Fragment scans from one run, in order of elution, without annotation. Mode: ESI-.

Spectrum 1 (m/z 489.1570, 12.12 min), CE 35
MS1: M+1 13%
<mass_to_charge>343.261 147.026</mass_to_charge>
<I>100 45</I>

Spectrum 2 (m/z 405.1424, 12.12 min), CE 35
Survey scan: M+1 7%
<mass_to_charge>147.053 243.245 307.134</mass_to_charge>
<I>100 25 6</I>

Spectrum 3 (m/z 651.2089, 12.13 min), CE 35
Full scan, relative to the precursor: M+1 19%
<mass_to_charge>503.190 442.990 383.282 412.743 340.831</mass_to_charge>
<I>100 41 24 4 4</I>

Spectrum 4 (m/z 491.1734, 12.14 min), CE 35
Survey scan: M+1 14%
<mass_to_charge>343.115 147.033</mass_to_charge>
<I>100 49</I>

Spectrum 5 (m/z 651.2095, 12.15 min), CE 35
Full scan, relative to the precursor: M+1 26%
<mass_to_charge>503.128 442.836 383.244 412.998</mass_to_charge>
<I>100 53 25 4</I>

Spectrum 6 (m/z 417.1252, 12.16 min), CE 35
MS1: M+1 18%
<mass_to_charge>269.119 193.159 147.162 289.301 356.931 179.150 290.168 371.062 286.135 326.987 344.952 325.230</mass_to_charge>
<I>100 90 82 36 31 28 23 12 10 9 5 4</I>

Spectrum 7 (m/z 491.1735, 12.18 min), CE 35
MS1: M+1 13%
<mass_to_charge>343.149 147.009 355.227</mass_to_charge>
<I>100 52 4</I>

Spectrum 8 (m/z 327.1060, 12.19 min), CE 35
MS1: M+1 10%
<mass_to_charge>147.069 129.067</mass_to_charge>
<I>100 7</I>

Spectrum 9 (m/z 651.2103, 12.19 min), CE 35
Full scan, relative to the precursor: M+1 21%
<mass_to_charge>503.161 442.953 383.188 341.015</mass_to_charge>
<I>100 39 31 5</I>

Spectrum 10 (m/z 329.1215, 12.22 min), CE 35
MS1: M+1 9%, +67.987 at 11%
<mass_to_charge>146.966 128.988</mass_to_charge>
<I>100 7</I>

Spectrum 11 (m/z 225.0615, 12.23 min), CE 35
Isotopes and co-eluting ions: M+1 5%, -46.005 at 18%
<mass_to_charge>181.030</mass_to_charge>
<I>100</I>

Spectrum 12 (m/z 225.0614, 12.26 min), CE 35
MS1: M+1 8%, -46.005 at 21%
<mass_to_charge>181.012</mass_to_charge>
<I>100</I>

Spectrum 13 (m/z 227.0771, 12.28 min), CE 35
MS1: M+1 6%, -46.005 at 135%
<mass_to_charge>181.046</mass_to_charge>
<I>100</I>

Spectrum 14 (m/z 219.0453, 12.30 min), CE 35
<mass_to_charge>181.080 183.086</mass_to_charge>
<I>100 5</I>

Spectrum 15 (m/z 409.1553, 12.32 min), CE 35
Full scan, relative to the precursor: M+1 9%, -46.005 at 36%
<mass_to_charge>185.035 391.079 307.230 237.176 365.314 187.141</mass_to_charge>
<I>100 9 6 5 5 5</I>

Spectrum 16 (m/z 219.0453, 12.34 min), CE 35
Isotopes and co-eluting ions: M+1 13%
<mass_to_charge>181.038 183.014</mass_to_charge>
<I>100 8</I>

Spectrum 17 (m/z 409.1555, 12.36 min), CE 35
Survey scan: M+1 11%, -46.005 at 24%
<mass_to_charge>185.016 223.152 325.257 373.249 251.019 186.987 231.187 260.937 391.053</mass_to_charge>
<I>100 12 9 8 8 6 5 5 4</I>

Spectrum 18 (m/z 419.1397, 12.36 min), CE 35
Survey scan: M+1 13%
<mass_to_charge>237.041 343.338 346.834 329.372 265.125 129.041</mass_to_charge>
<I>100 26 8 6 5 4</I>

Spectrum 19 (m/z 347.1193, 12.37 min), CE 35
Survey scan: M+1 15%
<mass_to_charge>164.949 329.170</mass_to_charge>
<I>100 6</I>

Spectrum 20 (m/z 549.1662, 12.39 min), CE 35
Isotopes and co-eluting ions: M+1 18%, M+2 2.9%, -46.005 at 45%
<mass_to_charge>503.263</mass_to_charge>
<I>100</I>

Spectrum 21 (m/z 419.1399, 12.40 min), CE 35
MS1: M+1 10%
<mass_to_charge>343.289 237.052 323.078 253.247 292.166 401.185 290.094 347.062 299.215</mass_to_charge>
<I>100 46 29 17 16 15 14 12 11</I>

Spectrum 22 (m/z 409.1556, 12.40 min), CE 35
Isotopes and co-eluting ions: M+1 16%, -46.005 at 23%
<mass_to_charge>184.939 391.092 324.962 293.023 373.186</mass_to_charge>
<I>100 14 14 11 5</I>

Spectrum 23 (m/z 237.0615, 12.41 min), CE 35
<mass_to_charge>221.026</mass_to_charge>
<I>100</I>

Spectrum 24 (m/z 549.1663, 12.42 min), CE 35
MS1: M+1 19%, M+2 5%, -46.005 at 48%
<mass_to_charge>503.142</mass_to_charge>
<I>100</I>

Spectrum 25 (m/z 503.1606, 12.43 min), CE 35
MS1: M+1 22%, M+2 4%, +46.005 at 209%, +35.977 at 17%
<mass_to_charge>323.117 179.011 221.112 341.131 249.094 262.827 160.962</mass_to_charge>
<I>100 25 24 15 14 8 6</I>

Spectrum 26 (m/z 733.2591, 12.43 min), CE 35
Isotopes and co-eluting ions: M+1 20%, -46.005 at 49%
<mass_to_charge>389.032 503.263 551.340 661.142 344.803 548.650 686.670 255.111 522.993 351.267 311.214</mass_to_charge>
<I>100 29 26 14 11 10 8 8 8 7 5</I>

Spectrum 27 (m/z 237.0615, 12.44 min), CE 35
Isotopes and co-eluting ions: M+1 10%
<mass_to_charge>221.078</mass_to_charge>
<I>100</I>

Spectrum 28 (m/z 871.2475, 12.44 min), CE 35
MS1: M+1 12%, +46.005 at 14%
<mass_to_charge>529.206 369.089 735.391 665.308 854.965 596.923 679.177</mass_to_charge>
<I>100 37 36 19 11 10 7</I>

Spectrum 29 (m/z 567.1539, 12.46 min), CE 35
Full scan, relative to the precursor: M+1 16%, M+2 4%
<mass_to_charge>503.269 325.141 405.068</mass_to_charge>
<I>100 39 9</I>

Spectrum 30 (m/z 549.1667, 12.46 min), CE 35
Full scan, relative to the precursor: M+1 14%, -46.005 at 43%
<mass_to_charge>503.267</mass_to_charge>
<I>100</I>

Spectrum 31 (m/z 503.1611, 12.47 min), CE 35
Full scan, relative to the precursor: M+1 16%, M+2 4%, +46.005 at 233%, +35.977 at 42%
<mass_to_charge>323.168 221.162 179.002 249.150 341.208 161.042</mass_to_charge>
<I>100 24 23 16 13 4</I>

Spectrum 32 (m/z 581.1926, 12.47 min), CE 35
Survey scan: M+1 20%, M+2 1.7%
<mass_to_charge>237.128 343.323 355.209 517.383 518.872 405.210 478.711 425.345 325.308</mass_to_charge>
<I>100 72 61 49 39 38 35 26 20</I>

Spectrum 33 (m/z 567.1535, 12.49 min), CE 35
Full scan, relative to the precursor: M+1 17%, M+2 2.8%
<mass_to_charge>503.247 325.145 405.221</mass_to_charge>
<I>100 8 6</I>

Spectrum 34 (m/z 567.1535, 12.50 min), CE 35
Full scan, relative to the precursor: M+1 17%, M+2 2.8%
<mass_to_charge>503.195 325.079 405.185</mass_to_charge>
<I>100 9 7</I>

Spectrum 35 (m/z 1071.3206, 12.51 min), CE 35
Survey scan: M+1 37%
<mass_to_charge>979.360</mass_to_charge>
<I>100</I>

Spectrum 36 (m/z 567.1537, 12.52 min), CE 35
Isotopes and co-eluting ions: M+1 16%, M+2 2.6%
<mass_to_charge>503.183 405.043 325.079</mass_to_charge>
<I>100 8 5</I>

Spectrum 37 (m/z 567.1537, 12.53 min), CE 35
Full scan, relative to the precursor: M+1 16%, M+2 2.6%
<mass_to_charge>503.195 325.106 405.063</mass_to_charge>
<I>100 8 7</I>

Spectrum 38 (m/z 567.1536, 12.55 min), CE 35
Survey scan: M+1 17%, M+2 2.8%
<mass_to_charge>503.138 405.168 325.051</mass_to_charge>
<I>100 9 5</I>

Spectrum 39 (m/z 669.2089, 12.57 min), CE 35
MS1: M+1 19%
<mass_to_charge>503.556 567.165 514.046 382.879 562.310</mass_to_charge>
<I>100 45 33 23 17</I>

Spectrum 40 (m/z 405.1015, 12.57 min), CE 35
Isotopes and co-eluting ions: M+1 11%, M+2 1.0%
<mass_to_charge>323.228 243.134 315.163</mass_to_charge>
<I>100 74 52</I>

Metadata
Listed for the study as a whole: Petroselinum crispum, blank sample
Mass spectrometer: LTQ-FT (Thermo Fisher Scientific)
Sample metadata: organism: Petroselinum crispum; tissue: shoot; cultivar: Paramount; treatment: greenhouse grown, 15N labeled
Data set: LC-MS analysis of parsley
